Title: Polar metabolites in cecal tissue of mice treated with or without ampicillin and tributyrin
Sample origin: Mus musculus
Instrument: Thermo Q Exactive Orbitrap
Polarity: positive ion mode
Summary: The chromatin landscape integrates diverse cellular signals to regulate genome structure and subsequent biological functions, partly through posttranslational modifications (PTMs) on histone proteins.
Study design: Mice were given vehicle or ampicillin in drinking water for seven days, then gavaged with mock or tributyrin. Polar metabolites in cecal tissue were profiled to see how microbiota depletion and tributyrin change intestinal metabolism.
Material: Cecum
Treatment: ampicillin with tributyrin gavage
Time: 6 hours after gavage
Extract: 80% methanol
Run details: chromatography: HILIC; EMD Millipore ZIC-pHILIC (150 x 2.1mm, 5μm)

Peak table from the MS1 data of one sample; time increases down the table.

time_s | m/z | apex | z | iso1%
281 | 124.087 | 3.3e5 | 1 | 7
281 | 139.112 | 1.5e5 | 1 | 10
281 | 448.342 | 8.6e5 | 1 | 30
281 | 552.402 | 4.1e5 | 1 | 36
281 | 570.355 | 2.2e5 | - | -
281 | 521.159 | 1.7e5 | 1 | 33
281 | 651.302 | 9.8e4 | - | -
281 | 470.131 | 8.8e4 | - | -
281 | 526.218 | 8.6e4 | - | -
283 | 202.180 | 8.5e5 | 1 | 11
283 | 64.016 | 2.7e5 | - | -
283 | 126.022 | 1.2e5 | - | -
283 | 282.137 | 7.8e4 | - | -
283 | 734.270 | 2.8e5 | - | -
283 | 538.421 | 1.1e5 | - | -
283 | 548.406 | 1.1e5 | - | -
283 | 566.454 | 1.0e5 | - | -
283 | 497.185 | 7.8e4 | - | -
284 | 424.342 | 8.6e5 | 1 | 28
284 | 190.144 | 2.9e5 | - | -
284 | 206.139 | 1.4e5 | - | -
284 | 105.110 | 7.8e4 | - | -
285 | 598.431 | 7.3e5 | 1 | 38
285 | 538.386 | 5.1e5 | 1 | 32
285 | 550.386 | 4.2e5 | 1 | 33
285 | 548.372 | 4.0e5 | - | -
285 | 446.326 | 3.0e5 | - | -
285 | 562.327 | 2.8e5 | - | -
285 | 517.331 | 2.2e5 | - | -
285 | 572.371 | 1.6e5 | - | -
285 | 520.508 | 1.1e5 | - | -
286 | 398.326 | 6.3e5 | 1 | 26
286 | 245.186 | 1.3e5 | - | -
286 | 331.205 | 1.2e5 | 1 | 20
286 | 422.326 | 7.8e4 | 1 | 35
286 | 534.296 | 4.1e5 | - | -
286 | 506.361 | 3.2e5 | 1 | 40
286 | 464.283 | 2.7e5 | 1 | 33
286 | 531.309 | 1.8e5 | - | -
288 | 396.311 | 2.2e5 | 1 | 20
288 | 240.102 | 1.5e5 | - | -
288 | 386.326 | 1.4e5 | - | -
288 | 394.295 | 1.0e5 | - | -
288 | 220.100 | 9.0e4 | - | -
288 | 216.069 | 6.8e4 | - | -
288 | 470.384 | 1.2e5 | - | -
290 | 218.084 | 8.4e5 | 1 | 9
290 | 69.045 | 8.0e5 | - | -
290 | 244.191 | 6.5e5 | 1 | 14
290 | 370.295 | 6.0e5 | 1 | 22
290 | 106.065 | 3.9e5 | - | -
290 | 226.180 | 3.6e5 | 1 | 15
290 | 161.092 | 3.5e5 | - | -
290 | 124.052 | 2.5e5 | - | -
290 | 231.170 | 2.3e5 | - | -
290 | 150.058 | 1.7e5 | - | -
290 | 247.167 | 1.7e5 | - | -
290 | 368.279 | 1.5e5 | 1 | 24
290 | 97.040 | 1.1e5 | - | -
290 | 343.295 | 1.0e5 | - | -
290 | 144.065 | 9.6e4 | - | -
290 | 222.080 | 9.5e4 | - | -
290 | 358.295 | 9.1e4 | - | -
290 | 222.092 | 8.9e4 | - | -
290 | 164.082 | 8.3e4 | - | -
290 | 174.055 | 8.2e4 | - | -
290 | 80.049 | 7.6e4 | - | -
290 | 462.297 | 7.5e5 | 1 | 31
290 | 481.400 | 6.3e5 | 1 | 39
290 | 444.369 | 6.2e5 | - | -
290 | 508.340 | 6.0e5 | 1 | 26
290 | 442.352 | 5.9e5 | 1 | 30
290 | 510.392 | 4.9e5 | 1 | 27
290 | 462.267 | 4.6e5 | 1 | 30
290 | 453.180 | 4.5e5 | - | -
290 | 476.276 | 4.5e5 | - | -
290 | 574.278 | 3.6e5 | - | -
290 | 440.336 | 3.3e5 | - | -
290 | 694.464 | 2.8e5 | - | -
290 | 529.294 | 2.5e5 | - | -
290 | 484.282 | 2.3e5 | - | -
290 | 506.324 | 2.2e5 | - | -
290 | 536.371 | 2.1e5 | - | -
290 | 548.262 | 2.0e5 | - | -
290 | 492.345 | 1.8e5 | - | -
290 | 479.335 | 1.8e5 | - | -
290 | 588.249 | 1.3e5 | - | -
290 | 556.331 | 1.2e5 | - | -
290 | 512.268 | 1.2e5 | - | -
291 | 147.076 | 6.8e5 | - | -
291 | 344.279 | 6.7e5 | 1 | 20
291 | 316.248 | 3.3e5 | 1 | 22
291 | 318.300 | 2.8e5 | 1 | 19
291 | 206.085 | 2.7e5 | - | -
291 | 154.050 | 1.9e5 | - | -
291 | 258.243 | 1.8e5 | - | -
291 | 148.097 | 1.6e5 | - | -
291 | 230.175 | 1.6e5 | - | -
291 | 72.972 | 1.6e5 | - | -
291 | 416.337 | 1.5e5 | - | -
291 | 136.039 | 1.5e5 | - | -
291 | 353.232 | 1.4e5 | 1 | 23
291 | 267.134 | 1.4e5 | - | -
291 | 287.055 | 1.4e5 | - | -
291 | 209.081 | 1.3e5 | - | -
291 | 302.196 | 1.2e5 | - | -
291 | 342.264 | 1.2e5 | - | -
291 | 212.164 | 1.1e5 | - | -
291 | 176.128 | 1.1e5 | - | -
291 | 245.095 | 1.0e5 | - | -
291 | 207.138 | 9.5e4 | - | -
291 | 177.066 | 9.1e4 | - | -
291 | 304.158 | 8.5e4 | - | -
291 | 84.044 | 7.2e4 | - | -
291 | 414.321 | 6.8e4 | - | -
292 | 471.281 | 7.7e5 | 1 | 24
292 | 666.433 | 6.0e5 | 1 | 33
292 | 494.361 | 5.4e5 | 1 | 32
292 | 753.448 | 4.7e5 | 1 | 42
292 | 865.408 | 3.8e5 | - | -
292 | 515.315 | 3.5e5 | 1 | 25
292 | 638.402 | 3.0e5 | - | -
292 | 452.312 | 2.9e5 | - | -
292 | 536.335 | 2.6e5 | - | -
292 | 440.249 | 2.2e5 | - | -
292 | 781.479 | 1.5e5 | - | -
292 | 538.350 | 1.4e5 | - | -
292 | 510.196 | 1.3e5 | - | -
293 | 170.092 | 3.7e5 | - | -
293 | 330.264 | 3.0e5 | 1 | 16
293 | 246.134 | 2.6e5 | - | -
293 | 314.232 | 1.4e5 | - | -
293 | 271.060 | 1.1e5 | - | -
293 | 388.306 | 9.9e4 | - | -
293 | 309.206 | 7.5e4 | - | -
293 | 386.290 | 7.4e4 | - | -
294 | 814.556 | 5.6e5 | - | -
294 | 469.349 | 2.8e5 | - | -
294 | 477.139 | 2.8e5 | 1 | 30
294 | 625.264 | 2.7e5 | - | -
294 | 610.370 | 2.0e5 | - | -
294 | 606.553 | 1.9e5 | - | -
294 | 552.330 | 1.6e5 | - | -
294 | 747.608 | 1.5e5 | - | -
294 | 816.571 | 1.4e5 | - | -
294 | 654.378 | 1.4e5 | - | -
294 | 810.526 | 1.4e5 | - | -
294 | 706.537 | 1.3e5 | - | -
294 | 835.531 | 1.1e5 | - | -
294 | 540.245 | 1.0e5 | - | -
294 | 648.512 | 9.2e4 | - | -
294 | 600.264 | 8.6e4 | - | -
294 | 593.185 | 8.2e4 | - | -
294 | 566.453 | 8.1e4 | - | -
295 | 196.076 | 2.1e5 | - | -
295 | 204.069 | 2.0e5 | - | -
295 | 198.149 | 2.0e5 | - | -
295 | 216.159 | 2.0e5 | - | -
295 | 199.108 | 9.4e4 | - | -
295 | 186.058 | 9.4e4 | - | -
295 | 284.295 | 8.8e4 | - | -
295 | 188.092 | 7.3e4 | - | -
295 | 762.528 | 4.8e5 | 1 | 46
295 | 628.537 | 1.9e5 | - | -
295 | 774.599 | 1.4e5 | - | -
295 | 769.592 | 1.2e5 | - | -
295 | 814.630 | 1.2e5 | 1 | 45
295 | 842.583 | 9.8e4 | - | -
295 | 743.541 | 9.5e4 | - | -
295 | 741.526 | 8.8e4 | - | -
295 | 706.587 | 8.3e4 | - | -
295 | 794.567 | 8.3e4 | - | -
295 | 830.568 | 7.6e4 | - | -
295 | 602.522 | 7.0e4 | - | -
295 | 475.325 | 6.8e4 | - | -
297 | 250.128 | 4.2e5 | 1 | 11
297 | 204.087 | 3.2e5 | - | -
297 | 326.125 | 1.9e5 | - | -
297 | 187.096 | 6.9e4 | - | -
297 | 769.556 | 1.9e5 | 1 | 75
297 | 690.506 | 1.9e5 | 1 | 39
297 | 763.593 | 1.8e5 | - | -
297 | 745.593 | 1.7e5 | - | -
297 | 753.561 | 1.7e5 | 1 | 72
297 | 716.521 | 1.7e5 | - | -
297 | 790.619 | 1.7e5 | 1 | 23
297 | 726.542 | 1.7e5 | - | -
297 | 812.670 | 1.4e5 | - | -
297 | 837.617 | 1.3e5 | - | -
297 | 772.620 | 1.2e5 | - | -
297 | 692.522 | 1.2e5 | - | -
297 | 629.549 | 9.2e4 | - | -
297 | 754.537 | 9.2e4 | - | -
297 | 729.590 | 8.8e4 | - | -
297 | 785.651 | 7.4e4 | - | -
299 | 235.119 | 8.1e5 | 1 | 12
299 | 127.050 | 7.9e5 | 1 | 5
299 | 126.055 | 1.3e5 | - | -
299 | 352.161 | 1.2e5 | - | -
299 | 243.098 | 1.1e5 | - | -
299 | 81.033 | 8.1e4 | - | -
299 | 99.044 | 7.9e4 | - | -
299 | 87.055 | 7.1e4 | - | -
299 | 718.537 | 2.1e5 | 1 | 41
299 | 742.574 | 2.0e5 | - | -
299 | 770.604 | 1.6e5 | - | -
299 | 654.331 | 1.5e5 | - | -
299 | 796.584 | 1.0e5 | 1 | 52
299 | 637.304 | 9.1e4 | - | -
299 | 839.634 | 9.0e4 | 1 | 52
299 | 795.608 | 9.0e4 | - | -
299 | 718.573 | 8.3e4 | - | -
299 | 796.619 | 8.0e4 | - | -
300 | 154.097 | 1.2e5 | - | -
301 | 735.572 | 1.5e5 | 1 | 30
301 | 773.587 | 1.1e5 | - | -
301 | 776.557 | 1.0e5 | - | -
301 | 608.464 | 8.8e4 | 1 | 52
301 | 767.540 | 8.6e4 | - | -
301 | 778.573 | 7.2e4 | - | -
303 | 751.546 | 1.7e5 | - | -
303 | 749.530 | 1.2e5 | - | -
304 | 228.196 | 2.2e5 | 1 | 16
304 | 288.217 | 2.2e5 | 1 | 17
304 | 176.092 | 7.0e4 | - | -
306 | 106.086 | 2.8e5 | - | -
306 | 338.342 | 2.0e5 | 1 | 29
306 | 226.119 | 1.5e5 | - | -
306 | 730.572 | 8.3e4 | - | -
308 | 193.108 | 8.3e4 | - | -
310 | 140.082 | 8.5e4 | - | -
310 | 764.522 | 1.1e5 | 1 | 48
312 | 198.087 | 1.0e5 | - | -
312 | 139.050 | 7.6e4 | - | -
317 | 100.076 | 5.8e5 | - | -
321 | 102.055 | 1.1e5 | - | -
325 | 792.592 | 8.4e4 | - | -
325 | 604.296 | 7.3e4 | - | -
328 | 212.059 | 1.5e5 | - | -
328 | 601.335 | 3.6e5 | 1 | 33
328 | 603.292 | 2.1e5 | - | -
328 | 561.168 | 7.4e4 | - | -
328 | 622.307 | 7.2e4 | - | -
330 | 368.043 | 5.1e5 | 1 | 15
330 | 204.123 | 3.1e5 | - | -
330 | 151.061 | 1.4e5 | - | -
330 | 245.138 | 1.0e5 | - | -
330 | 385.070 | 8.2e4 | - | -
330 | 583.324 | 4.3e5 | 1 | 29
330 | 599.319 | 3.3e5 | 1 | 32
330 | 700.126 | 2.1e5 | 1 | 43
330 | 699.226 | 1.4e5 | 1 | 42
330 | 717.152 | 1.3e5 | 1 | 35
332 | 250.093 | 7.5e5 | 1 | 10
332 | 271.060 | 3.1e5 | 1 | 15
332 | 117.054 | 1.9e5 | - | -
332 | 114.037 | 1.3e5 | - | -
332 | 191.081 | 1.1e5 | - | -
332 | 71.049 | 9.6e4 | - | -
332 | 581.309 | 3.9e5 | 1 | 27
332 | 447.128 | 1.4e5 | - | -
332 | 734.271 | 1.3e5 | 1 | 36
332 | 496.202 | 9.9e4 | - | -
332 | 633.357 | 9.0e4 | - | -
332 | 450.270 | 8.6e4 | - | -
333 | 190.053 | 7.9e4 | - | -
334 | 667.297 | 7.9e5 | 1 | 39
334 | 513.180 | 8.5e4 | 1 | 42
334 | 785.401 | 7.8e4 | 1 | 45
335 | 407.239 | 3.9e5 | 1 | 18
335 | 181.053 | 2.3e5 | - | -
335 | 238.107 | 2.0e5 | - | -
335 | 207.138 | 1.3e5 | - | -
335 | 158.081 | 9.8e4 | - | -
335 | 166.086 | 9.6e4 | - | -
335 | 121.051 | 7.1e4 | - | -
335 | 402.285 | 7.0e4 | - | -
336 | 579.293 | 5.5e5 | 1 | 33
336 | 597.303 | 4.7e5 | 1 | 32
337 | 524.298 | 4.8e5 | 1 | 28
337 | 866.411 | 1.3e5 | 1 | 38
339 | 441.223 | 1.8e5 | - | -
339 | 522.282 | 8.7e4 | - | -
341 | 174.112 | 2.0e5 | - | -
341 | 128.107 | 9.2e4 | - | -
341 | 212.102 | 8.3e4 | - | -
341 | 365.032 | 7.2e4 | - | -
341 | 555.293 | 4.4e5 | - | -
341 | 573.303 | 3.4e5 | 1 | 29
341 | 865.408 | 2.5e5 | - | -
341 | 665.281 | 2.2e5 | 1 | 38
341 | 510.218 | 9.8e4 | 1 | 28
343 | 362.254 | 3.9e5 | 1 | 20
343 | 421.154 | 1.9e5 | 1 | 19
343 | 217.155 | 1.8e5 | - | -
343 | 526.192 | 2.0e5 | - | -
345 | 839.429 | 1.0e5 | 1 | 52
345 | 538.318 | 8.8e4 | 1 | 45
346 | 202.144 | 7.3e4 | - | -
347 | 554.255 | 6.8e4 | - | -
348 | 196.076 | 6.2e5 | 1 | 4
348 | 186.076 | 1.4e5 | - | -
348 | 352.048 | 9.1e4 | - | -
348 | 218.139 | 8.0e4 | - | -
348 | 184.133 | 7.9e4 | - | -
348 | 612.228 | 2.3e5 | 1 | 33
348 | 583.352 | 2.2e5 | - | -
348 | 531.310 | 7.8e4 | - | -
350 | 255.065 | 2.3e5 | 1 | 17
350 | 530.278 | 7.7e4 | - | -
352 | 113.071 | 1.2e5 | - | -
352 | 209.154 | 1.0e5 | - | -
352 | 584.356 | 7.7e4 | - | -
354 | 275.143 | 1.4e5 | - | -
354 | 767.457 | 2.8e5 | 1 | 48
354 | 538.284 | 2.8e5 | 1 | 31
354 | 581.336 | 2.1e5 | 1 | 33
354 | 526.287 | 1.5e5 | 1 | 33
354 | 438.285 | 8.2e4 | 1 | 45
356 | 574.233 | 7.5e4 | - | -
356 | 774.541 | 7.3e4 | - | -
357 | 237.123 | 1.3e5 | - | -
357 | 145.097 | 8.8e4 | - | -
357 | 555.322 | 3.4e5 | 1 | 31
357 | 639.191 | 1.7e5 | 1 | 31
357 | 517.134 | 1.3e5 | 1 | 34
359 | 122.027 | 7.4e5 | 1 | 4
359 | 218.085 | 4.6e5 | 1 | 12
359 | 174.149 | 3.3e5 | 1 | 10
359 | 97.065 | 3.0e5 | 1 | 7
359 | 118.122 | 1.7e5 | - | -
359 | 248.131 | 1.5e5 | 1 | 21
359 | 352.152 | 1.4e5 | 1 | 23
359 | 186.112 | 1.1e5 | - | -
359 | 166.065 | 8.7e4 | - | -
359 | 423.198 | 8.4e4 | - | -
359 | 332.243 | 7.2e4 | - | -
359 | 731.252 | 1.5e5 | - | -
359 | 451.164 | 7.7e4 | - | -
363 | 234.077 | 9.6e4 | - | -
363 | 222.087 | 8.0e4 | - | -
363 | 567.404 | 2.3e5 | - | -
363 | 812.480 | 7.4e4 | 1 | 35
364 | 367.012 | 1.8e5 | 1 | 21
364 | 249.090 | 7.9e4 | - | -
365 | 519.113 | 4.7e5 | 1 | 26
365 | 743.436 | 1.4e5 | 1 | 48
366 | 174.022 | 2.0e5 | - | -
366 | 72.972 | 1.1e5 | - | -
366 | 176.092 | 9.7e4 | - | -
367 | 481.400 | 2.0e5 | 1 | 40
367 | 725.426 | 9.5e4 | 1 | 50
367 | 761.447 | 9.1e4 | 1 | 52
367 | 568.408 | 8.7e4 | - | -
368 | 176.128 | 1.0e5 | - | -
370 | 74.060 | 1.7e5 | - | -
370 | 219.080 | 1.5e5 | - | -
370 | 151.110 | 1.1e5 | - | -
370 | 158.098 | 9.0e4 | - | -
370 | 256.263 | 8.7e4 | - | -
370 | 127.086 | 8.1e4 | - | -
370 | 252.109 | 7.2e4 | - | -
370 | 703.186 | 2.2e5 | 1 | 37
372 | 100.076 | 7.0e5 | 1 | 5
372 | 222.079 | 1.7e5 | - | -
372 | 72.973 | 1.2e5 | - | -
372 | 236.113 | 8.1e4 | - | -
372 | 128.082 | 7.5e4 | - | -
372 | 600.373 | 1.1e5 | 1 | 34
374 | 170.092 | 1.3e5 | - | -
374 | 210.087 | 1.2e5 | - | -
376 | 560.234 | 7.1e4 | - | -
378 | 555.309 | 1.1e5 | - | -
381 | 153.058 | 9.7e4 | - | -
381 | 124.076 | 7.8e4 | - | -
382 | 457.335 | 1.5e5 | - | -
383 | 417.118 | 1.6e5 | - | -
383 | 174.058 | 1.3e5 | - | -
383 | 258.170 | 7.0e4 | - | -
384 | 799.474 | 1.4e5 | 1 | 23
385 | 243.134 | 3.0e5 | 1 | 11
385 | 203.139 | 2.6e5 | 1 | 10
385 | 176.038 | 2.4e5 | - | -
385 | 264.269 | 2.0e5 | - | -
385 | 266.284 | 1.7e5 | 1 | 20
385 | 279.134 | 1.6e5 | - | -
385 | 158.118 | 1.6e5 | - | -
385 | 393.223 | 1.6e5 | 1 | 16
385 | 263.139 | 1.4e5 | - | -
385 | 150.058 | 1.0e5 | - | -
385 | 72.973 | 8.8e4 | - | -
385 | 456.332 | 5.2e5 | - | -
385 | 553.294 | 2.7e5 | 1 | 31
387 | 144.102 | 1.2e5 | - | -
387 | 444.296 | 8.6e4 | 1 | 28
389 | 85.028 | 1.0e5 | - | -
389 | 462.267 | 1.9e5 | 1 | 30
389 | 623.282 | 1.8e5 | 1 | 41
391 | 556.342 | 7.1e5 | 1 | 33
391 | 574.352 | 3.9e5 | 1 | 36
